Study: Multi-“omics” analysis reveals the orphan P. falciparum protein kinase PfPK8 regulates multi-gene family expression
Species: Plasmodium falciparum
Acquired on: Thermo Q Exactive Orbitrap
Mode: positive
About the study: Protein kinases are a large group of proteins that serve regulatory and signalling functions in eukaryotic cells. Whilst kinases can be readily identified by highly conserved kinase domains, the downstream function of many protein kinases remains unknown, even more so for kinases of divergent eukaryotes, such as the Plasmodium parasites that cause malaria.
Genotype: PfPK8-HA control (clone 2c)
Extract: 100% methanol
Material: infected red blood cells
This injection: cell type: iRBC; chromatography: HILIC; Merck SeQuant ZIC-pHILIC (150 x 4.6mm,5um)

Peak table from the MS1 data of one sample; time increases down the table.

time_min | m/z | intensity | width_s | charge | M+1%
0.21 | 340.304 | 3.0e5 | 14 | 2 | 46
0.21 | 453.411 | 1.6e5 | 14 | - | -
0.34 | 340.303 | 3.8e5 | 13 | - | -
0.34 | 340.204 | 2.1e5 | 32 | - | -
0.34 | 453.411 | 1.7e5 | 14 | - | -
0.44 | 100.112 | 1.3e5 | 23 | - | -
0.64 | 100.112 | 1.5e5 | 9 | - | -
0.75 | 340.314 | 1.6e5 | 8 | - | -
0.88 | 340.192 | 1.2e5 | 13 | - | -
0.93 | 100.112 | 1.2e5 | 13 | - | -
1.05 | 453.276 | 1.8e5 | 19 | - | -
1.06 | 453.411 | 2.2e5 | 27 | - | -
1.06 | 340.805 | 2.0e5 | 19 | - | -
1.11 | 340.225 | 2.5e5 | 12 | - | -
1.29 | 340.303 | 2.9e5 | 16 | - | -
1.29 | 340.204 | 1.5e5 | 6 | - | -
1.44 | 227.199 | 1.2e5 | 44 | - | -
1.54 | 340.315 | 1.8e5 | 22 | - | -
1.56 | 340.224 | 2.6e5 | 30 | - | -
1.62 | 100.112 | 1.4e5 | 35 | - | -
1.65 | 235.173 | 1.5e5 | 71 | - | -
1.65 | 190.107 | 1.5e5 | 167 | - | -
1.73 | 340.303 | 4.4e5 | 7 | - | -
1.73 | 340.204 | 3.0e5 | 8 | 2 | 42
1.73 | 453.258 | 1.2e5 | 8 | - | -
2.01 | 143.070 | 1.3e5 | 46 | - | -
2.01 | 161.081 | 1.3e5 | 14 | - | -
2.15 | 132.965 | 2.0e5 | 13 | - | -
2.76 | 100.112 | 1.3e5 | 26 | - | -
2.86 | 340.304 | 3.9e5 | 28 | 2 | 46
2.86 | 453.411 | 1.8e5 | 48 | - | -
2.99 | 130.050 | 2.5e5 | 142 | - | -
2.99 | 100.112 | 1.4e5 | 20 | - | -
2.99 | 348.760 | 1.3e5 | 18 | - | -
2.99 | 173.080 | 1.3e5 | 141 | - | -
3.14 | 101.071 | 3.6e5 | 146 | - | -
3.22 | 340.315 | 2.0e5 | 9 | - | -
3.22 | 343.306 | 1.6e5 | 26 | - | -
3.22 | 270.728 | 1.6e5 | 52 | - | -
3.30 | 340.304 | 3.8e5 | 25 | - | -
3.30 | 340.204 | 1.5e5 | 12 | - | -
3.40 | 133.086 | 1.4e5 | 135 | - | -
3.40 | 100.112 | 1.3e5 | 27 | - | -
3.42 | 340.317 | 1.2e5 | 7 | - | -
3.51 | 1053.790 | 1.9e5 | 8 | - | -
3.51 | 1001.758 | 1.6e5 | 7 | - | -
3.53 | 87.614 | 2.2e5 | 7 | - | -
3.55 | 85.284 | 3.3e5 | 5 | - | -
3.55 | 88.287 | 2.5e5 | 5 | - | -
3.55 | 1057.823 | 1.9e5 | 10 | 1 | 99
3.55 | 1024.757 | 1.5e5 | 10 | - | -
3.55 | 87.391 | 1.3e5 | 7 | - | -
3.56 | 85.173 | 1.1e6 | 5 | - | -
3.56 | 87.727 | 2.5e5 | 4 | - | -
3.58 | 472.376 | 1.8e5 | 5 | - | -
3.58 | 803.562 | 1.8e5 | 11 | - | -
3.58 | 820.600 | 1.6e5 | 9 | - | -
3.58 | 90.617 | 1.5e5 | 4 | - | -
3.59 | 88.061 | 2.3e5 | 5 | - | -
3.59 | 825.561 | 1.8e5 | 8 | - | -
3.59 | 624.506 | 1.3e5 | 8 | - | -
3.61 | 592.538 | 3.0e5 | 13 | - | -
3.63 | 625.517 | 1.4e6 | 14 | 1 | 40
3.63 | 88.175 | 8.5e5 | 16 | - | -
3.63 | 797.532 | 8.0e5 | 11 | 1 | 78
3.63 | 739.531 | 7.2e5 | 15 | - | -
3.63 | 597.485 | 7.2e5 | 12 | - | -
3.63 | 87.951 | 7.1e5 | 11 | - | -
3.63 | 589.519 | 6.2e5 | 15 | - | -
3.63 | 769.500 | 5.8e5 | 12 | 1 | 57
3.63 | 90.506 | 5.1e5 | 8 | - | -
3.63 | 653.549 | 4.2e5 | 9 | - | -
3.63 | 85.060 | 4.0e5 | 12 | - | -
3.63 | 819.590 | 4.0e5 | 15 | - | -
3.63 | 795.517 | 4.0e5 | 11 | - | -
3.63 | 90.282 | 3.6e5 | 4 | - | -
3.63 | 804.570 | 3.5e5 | 18 | - | -
3.63 | 721.500 | 3.2e5 | 7 | - | -
3.63 | 629.548 | 3.0e5 | 5 | - | -
3.63 | 90.730 | 2.5e5 | 7 | - | -
3.63 | 88.399 | 2.4e5 | 16 | - | -
3.63 | 823.549 | 2.3e5 | 7 | - | -
3.63 | 90.618 | 2.2e5 | 10 | - | -
3.63 | 86.172 | 1.3e5 | 11 | - | -
3.63 | 93.397 | 1.2e5 | 8 | - | -
3.64 | 85.284 | 7.9e5 | 7 | - | -
3.64 | 623.503 | 4.9e5 | 7 | - | -
3.64 | 88.287 | 4.6e5 | 15 | - | -
3.64 | 746.505 | 3.7e5 | 6 | - | -
3.64 | 651.534 | 3.6e5 | 9 | - | -
3.64 | 828.572 | 3.4e5 | 7 | - | -
3.64 | 85.396 | 1.9e5 | 10 | - | -
3.66 | 627.532 | 7.4e5 | 16 | - | -
3.66 | 790.403 | 2.9e5 | 5 | - | -
3.67 | 598.492 | 3.5e5 | 12 | - | -
3.67 | 587.502 | 2.8e5 | 13 | - | -
3.67 | 735.516 | 2.3e5 | 11 | - | -
3.69 | 779.564 | 1.3e6 | 16 | - | -
3.69 | 579.525 | 1.1e6 | 16 | 1 | 10
3.69 | 818.587 | 1.1e6 | 15 | - | -
